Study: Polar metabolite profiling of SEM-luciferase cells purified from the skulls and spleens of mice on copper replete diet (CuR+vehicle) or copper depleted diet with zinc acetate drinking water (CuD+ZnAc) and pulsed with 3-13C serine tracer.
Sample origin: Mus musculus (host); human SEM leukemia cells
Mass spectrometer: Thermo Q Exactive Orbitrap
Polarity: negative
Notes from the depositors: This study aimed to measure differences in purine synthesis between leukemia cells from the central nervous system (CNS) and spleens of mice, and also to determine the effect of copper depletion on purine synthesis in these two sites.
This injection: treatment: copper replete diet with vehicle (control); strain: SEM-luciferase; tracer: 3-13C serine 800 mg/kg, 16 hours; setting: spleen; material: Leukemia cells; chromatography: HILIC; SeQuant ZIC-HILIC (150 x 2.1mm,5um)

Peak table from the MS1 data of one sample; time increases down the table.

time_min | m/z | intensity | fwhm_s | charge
8.77 | 229.987 | 6.8e5 | 22 | -
8.77 | 96.978 | 5.8e5 | 17 | -
8.77 | 126.003 | 4.4e5 | 13 | -
8.79 | 244.059 | 3.0e6 | 26 | -
8.79 | 358.092 | 1.8e6 | 16 | -
8.79 | 185.969 | 1.1e6 | 17 | -
8.79 | 396.972 | 7.7e5 | 30 | -
8.79 | 78.959 | 7.3e5 | 16 | -
8.79 | 489.070 | 6.3e5 | 15 | -
8.79 | 153.020 | 5.0e5 | 19 | -
8.81 | 407.045 | 4.9e5 | 19 | -
8.83 | 308.063 | 7.6e5 | 11 | -
8.83 | 491.129 | 7.1e5 | 11 | -
8.83 | 134.035 | 6.7e5 | 14 | -
8.83 | 330.034 | 4.3e5 | 14 | -
8.85 | 216.015 | 7.5e5 | 23 | -
8.85 | 394.053 | 5.6e5 | 26 | -
8.85 | 133.014 | 4.9e5 | 19 | -
8.87 | 88.040 | 2.1e6 | 16 | -
8.87 | 175.008 | 1.3e6 | 8 | -
8.87 | 392.053 | 1.2e6 | 11 | -
8.87 | 278.999 | 9.8e5 | 25 | -
8.87 | 122.985 | 6.1e5 | 17 | -
8.87 | 137.941 | 4.0e5 | 98 | -
8.87 | 113.992 | 2.6e5 | 9 | -
8.89 | 174.961 | 2.6e6 | 6 | -
8.89 | 402.050 | 8.7e5 | 17 | -
8.89 | 628.073 | 6.7e5 | 11 | -
8.91 | 137.041 | 3.1e6 | 14 | -
8.91 | 476.082 | 1.1e6 | 9 | -
8.91 | 169.014 | 9.9e5 | 33 | -
8.91 | 114.020 | 9.4e5 | 19 | -
8.91 | 321.002 | 7.8e5 | 37 | -
8.91 | 228.997 | 6.3e5 | 18 | -
8.91 | 862.158 | 6.2e5 | 11 | -
8.91 | 286.051 | 5.7e5 | 15 | -
8.91 | 275.014 | 5.4e5 | 30 | -
8.91 | 194.992 | 5.2e5 | 13 | -
8.91 | 181.014 | 3.7e5 | 11 | -
8.92 | 89.024 | 2.3e6 | 24 | -
8.92 | 197.977 | 1.3e6 | 11 | -
8.92 | 289.029 | 8.5e5 | 86 | -
8.92 | 142.051 | 7.0e5 | 17 | -
8.92 | 236.998 | 6.1e5 | 16 | -
8.92 | 161.046 | 5.9e5 | 16 | -
8.92 | 226.997 | 5.0e5 | 19 | -
8.92 | 306.050 | 4.4e5 | 13 | -
8.92 | 309.061 | 4.3e5 | 7 | -
8.92 | 349.059 | 3.9e5 | 11 | -
8.92 | 678.080 | 3.6e5 | 15 | -
8.94 | 572.002 | 6.5e5 | 14 | -
8.94 | 701.072 | 6.0e5 | 10 | -
8.94 | 145.051 | 4.1e5 | 128 | -
8.96 | 80.965 | 1.9e6 | 174 | -
8.96 | 175.045 | 8.3e5 | 11 | -
8.96 | 226.084 | 8.2e5 | 15 | -
8.96 | 361.023 | 4.6e5 | 8 | -
8.96 | 260.072 | 4.5e5 | 16 | -
8.96 | 160.008 | 4.4e5 | 9 | -
8.96 | 175.003 | 4.2e5 | 10 | -
8.98 | 300.050 | 3.1e6 | 15 | -
8.98 | 686.125 | 1.8e6 | 13 | 1
8.98 | 183.971 | 1.7e6 | 24 | -
8.98 | 389.035 | 1.3e6 | 24 | -
8.98 | 453.090 | 9.9e5 | 17 | -
8.98 | 198.986 | 9.9e5 | 52 | -
8.98 | 252.022 | 5.1e5 | 10 | -
8.98 | 228.052 | 4.9e5 | 15 | -
8.98 | 102.020 | 3.5e5 | 15 | -
9.00 | 197.057 | 1.1e6 | 15 | -
9.00 | 154.004 | 9.9e5 | 9 | -
9.00 | 205.036 | 7.3e5 | 15 | -
9.00 | 173.046 | 4.6e5 | 24 | -
9.00 | 201.041 | 3.8e5 | 7 | -
9.00 | 116.035 | 3.5e5 | 14 | -
9.00 | 530.105 | 3.5e5 | 7 | -
9.00 | 97.041 | 3.2e5 | 6 | -
9.02 | 525.038 | 2.9e6 | 16 | 1
9.02 | 331.049 | 6.4e5 | 21 | -
9.02 | 252.526 | 6.4e5 | 14 | -
9.02 | 344.999 | 5.6e5 | 8 | -
9.02 | 118.051 | 5.4e5 | 10 | -
9.02 | 291.084 | 3.0e5 | 7 | -
9.04 | 227.961 | 2.9e6 | 23 | -
9.04 | 369.021 | 1.4e6 | 7 | -
9.04 | 197.978 | 1.2e6 | 18 | -
9.04 | 153.991 | 9.5e5 | 9 | -
9.04 | 503.017 | 6.9e5 | 6 | -
9.04 | 304.047 | 6.7e5 | 6 | -
9.04 | 156.996 | 5.9e5 | 21 | -
9.04 | 558.066 | 5.8e5 | 14 | -
9.04 | 382.966 | 4.9e5 | 33 | -
9.04 | 124.023 | 3.5e5 | 18 | -
9.04 | 199.171 | 3.4e5 | 13 | -
9.06 | 675.073 | 2.2e6 | 11 | 1
9.06 | 78.959 | 1.5e6 | 20 | -
9.06 | 369.058 | 1.2e6 | 46 | -
9.06 | 446.034 | 5.7e5 | 17 | -
9.06 | 566.981 | 5.2e5 | 11 | -
9.06 | 137.036 | 5.2e5 | 13 | -
9.06 | 212.003 | 4.1e5 | 14 | -
9.06 | 393.068 | 3.2e5 | 13 | -
9.06 | 528.041 | 2.7e5 | 9 | -
9.06 | 395.084 | 2.4e5 | 9 | -
9.08 | 343.021 | 2.0e6 | 9 | -
9.08 | 295.886 | 9.2e5 | 38 | -
9.08 | 495.081 | 7.0e5 | 25 | -
9.08 | 85.004 | 4.5e5 | 59 | -
9.08 | 354.074 | 4.5e5 | 11 | -
9.08 | 857.065 | 4.4e5 | 7 | -
9.08 | 352.974 | 4.1e5 | 18 | -
9.08 | 76.012 | 4.1e5 | 14 | -
9.08 | 407.084 | 4.0e5 | 24 | -
9.08 | 197.912 | 4.0e5 | 18 | -
9.08 | 152.012 | 3.4e5 | 7 | -
9.08 | 525.011 | 2.8e5 | 8 | -
9.08 | 152.996 | 2.8e5 | 8 | -
9.10 | 336.328 | 1.2e6 | 128 | -
9.10 | 192.988 | 8.4e5 | 13 | -
9.10 | 319.032 | 3.7e5 | 13 | -
9.12 | 197.983 | 2.0e6 | 10 | -
9.12 | 177.993 | 1.9e6 | 14 | -
9.12 | 267.072 | 1.4e6 | 20 | -
9.12 | 385.017 | 7.2e5 | 13 | -
9.12 | 334.127 | 4.5e5 | 9 | -
9.12 | 467.086 | 4.5e5 | 13 | -
9.12 | 477.070 | 3.8e5 | 18 | -
9.12 | 323.016 | 2.8e5 | 16 | -
9.14 | 213.002 | 1.2e6 | 33 | -
9.14 | 197.996 | 1.0e6 | 8 | -
9.14 | 205.160 | 8.7e5 | 44 | -
9.14 | 178.992 | 6.0e5 | 44 | -
9.14 | 418.045 | 5.9e5 | 28 | -
9.14 | 229.012 | 3.9e5 | 20 | -
9.14 | 187.098 | 3.5e5 | 62 | -
9.14 | 345.045 | 3.4e5 | 20 | -
9.14 | 281.249 | 3.1e5 | 10 | -
9.15 | 249.062 | 1.3e6 | 17 | -
9.15 | 130.051 | 7.0e5 | 23 | -
9.15 | 156.031 | 5.8e5 | 24 | -
9.15 | 147.023 | 5.4e5 | 15 | -
9.15 | 197.974 | 5.1e5 | 10 | -
9.15 | 147.036 | 5.0e5 | 7 | -
9.15 | 196.011 | 4.4e5 | 10 | -
9.15 | 287.041 | 4.4e5 | 21 | -
9.15 | 423.079 | 4.3e5 | 39 | -
9.15 | 171.030 | 4.1e5 | 38 | -
9.15 | 511.075 | 3.8e5 | 20 | -
9.15 | 410.103 | 3.0e5 | 9 | -
9.15 | 115.040 | 2.9e5 | 21 | -
9.15 | 291.009 | 2.8e5 | 9 | -
9.15 | 135.971 | 2.4e5 | 7 | -
9.17 | 135.945 | 1.0e6 | 113 | -
9.17 | 233.031 | 4.8e5 | 45 | -
9.17 | 259.023 | 3.8e5 | 11 | -
9.17 | 311.063 | 3.2e5 | 22 | -
9.17 | 243.051 | 2.1e5 | 10 | -
9.17 | 362.994 | 2.0e5 | 7 | -
9.19 | 487.101 | 1.4e6 | 13 | -
9.19 | 100.988 | 5.1e5 | 33 | -
9.19 | 351.094 | 3.7e5 | 9 | -
9.19 | 226.182 | 3.1e5 | 20 | -
9.19 | 265.148 | 2.4e5 | 11 | -
9.19 | 232.946 | 2.4e5 | 11 | -
9.21 | 381.045 | 1.8e6 | 20 | -
9.21 | 191.010 | 9.4e5 | 15 | -
9.21 | 297.883 | 8.2e5 | 37 | -
9.21 | 340.204 | 7.9e5 | 56 | -
9.21 | 374.087 | 6.7e5 | 28 | -
9.21 | 348.002 | 6.6e5 | 13 | -
9.21 | 189.041 | 5.3e5 | 20 | -
9.21 | 173.497 | 4.2e5 | 9 | -
9.21 | 124.994 | 3.9e5 | 9 | -
9.21 | 568.130 | 2.9e5 | 8 | -
9.21 | 263.041 | 2.6e5 | 13 | -
9.23 | 217.016 | 1.5e6 | 23 | -
9.23 | 259.985 | 1.4e6 | 80 | -
9.23 | 364.038 | 7.1e5 | 18 | -
9.23 | 219.051 | 5.9e5 | 24 | -
9.23 | 200.020 | 4.5e5 | 54 | -
9.23 | 172.958 | 4.4e5 | 18 | -
9.23 | 137.025 | 4.3e5 | 81 | -
9.23 | 276.988 | 4.2e5 | 30 | -
9.23 | 377.017 | 4.0e5 | 30 | -
9.23 | 374.054 | 3.9e5 | 20 | -
9.23 | 98.490 | 3.5e5 | 18 | -
9.23 | 149.046 | 3.4e5 | 22 | -
9.23 | 161.036 | 3.0e5 | 11 | -
9.23 | 231.051 | 2.6e5 | 6 | -
9.25 | 110.991 | 2.0e6 | 82 | -
9.25 | 340.061 | 1.2e6 | 17 | -
9.25 | 114.056 | 4.4e5 | 88 | -
9.25 | 679.131 | 3.8e5 | 14 | -
9.25 | 467.005 | 3.7e5 | 22 | -
9.25 | 198.005 | 3.4e5 | 35 | -
9.25 | 426.072 | 2.0e5 | 7 | -
9.27 | 186.953 | 8.3e5 | 11 | -
9.27 | 362.043 | 4.6e5 | 28 | -
9.27 | 317.050 | 3.9e5 | 24 | -
9.27 | 214.985 | 3.4e5 | 48 | -
